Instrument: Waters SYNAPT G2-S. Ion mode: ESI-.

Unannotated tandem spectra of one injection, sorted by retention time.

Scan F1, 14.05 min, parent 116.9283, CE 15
99.9246 71; 116.9267 100

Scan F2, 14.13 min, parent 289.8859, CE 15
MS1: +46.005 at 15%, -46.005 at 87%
111.9615 7; 147.8914 38; 148.8932 11; 209.8568 6;
209.8664 7; 209.8732 17; 225.8559 11; 225.8685 7;
226.8675 11; 227.8492 100; 228.1185 8; 243.8787 15;
245.8625 44; 263.8679 10

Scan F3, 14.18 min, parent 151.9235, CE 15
87.9241 100; 135.9547 100

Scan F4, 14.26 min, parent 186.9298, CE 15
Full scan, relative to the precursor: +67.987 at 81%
107.0504 100

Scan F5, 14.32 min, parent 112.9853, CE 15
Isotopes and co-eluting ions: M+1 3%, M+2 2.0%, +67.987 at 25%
68.4115 100

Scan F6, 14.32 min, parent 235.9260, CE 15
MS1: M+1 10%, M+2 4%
78.9595 37; 101.9443 33; 116.9289 44; 142.8899 43;
159.8942 59; 160.0414 35; 160.8959 35; 161.8937 100;
192.8882 37; 203.8262 28; 219.8639 35; 220.8614 87

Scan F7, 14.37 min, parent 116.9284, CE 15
96.0948 22; 99.9276 100; 116.9278 19

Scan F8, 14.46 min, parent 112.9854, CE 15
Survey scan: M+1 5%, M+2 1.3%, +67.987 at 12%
99.9267 100

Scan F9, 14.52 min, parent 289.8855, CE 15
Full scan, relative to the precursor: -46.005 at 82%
128.9308 11; 147.8916 60; 148.8920 12; 149.9019 13;
165.9020 17; 208.2501 19; 208.8639 14; 209.8778 16;
212.1050 10; 224.1383 22; 225.8608 11; 227.8479 100;
245.8586 38; 246.8632 11

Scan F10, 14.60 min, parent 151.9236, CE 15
147.8921 100

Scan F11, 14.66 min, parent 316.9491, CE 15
136.9238 68; 136.9351 31; 140.9399 34; 152.9162 100;
201.8331 37; 208.8652 99; 209.8732 59; 212.8608 31;
228.8914 60; 229.8848 39; 233.8696 33; 245.8951 40;
280.7965 45; 298.8032 69

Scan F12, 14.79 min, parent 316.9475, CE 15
112.9860 99; 116.9263 59; 136.9229 100; 136.9362 61;
180.9107 32; 184.9021 33; 210.8617 32; 226.8784 25;
228.8919 44; 228.8996 58; 248.2257 25; 272.8811 24;
280.7958 28; 298.8628 27

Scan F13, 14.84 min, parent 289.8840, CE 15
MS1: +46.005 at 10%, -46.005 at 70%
136.9376 17; 147.8896 69; 165.9024 34; 193.8610 15;
207.8584 15; 208.8672 33; 225.8543 21; 227.8488 100;
227.8760 33; 227.8922 30; 228.8511 30; 244.0573 22;
245.8600 59; 247.0394 28

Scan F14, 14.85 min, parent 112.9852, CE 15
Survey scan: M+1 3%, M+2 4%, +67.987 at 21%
99.9258 100

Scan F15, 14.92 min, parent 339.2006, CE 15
127.9553 22; 170.0066 15; 183.0078 22; 183.0130 35;
184.0187 27; 185.0093 21; 203.9110 14; 227.8479 40;
245.8550 32; 245.8610 31; 285.8409 28; 303.8474 29;
320.7896 19; 339.1989 100

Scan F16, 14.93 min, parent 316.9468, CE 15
112.9866 40; 136.9204 100; 136.9762 44; 152.9163 65;
180.9109 65; 214.9129 33; 225.8917 53; 226.8749 84;
228.8923 82; 228.9017 59; 229.8734 37; 255.8362 55;
272.8270 35; 272.8854 58

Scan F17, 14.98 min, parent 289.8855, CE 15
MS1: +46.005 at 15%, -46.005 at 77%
117.9357 10; 147.8904 14; 154.9490 11; 155.9525 11;
165.9042 10; 178.9329 7; 217.9297 14; 227.8492 100;
227.8581 16; 227.8851 18; 228.8849 9; 243.8660 9;
245.8590 47; 265.8682 10

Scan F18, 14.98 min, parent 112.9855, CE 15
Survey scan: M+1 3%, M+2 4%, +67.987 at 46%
85.8344 66; 99.9256 100
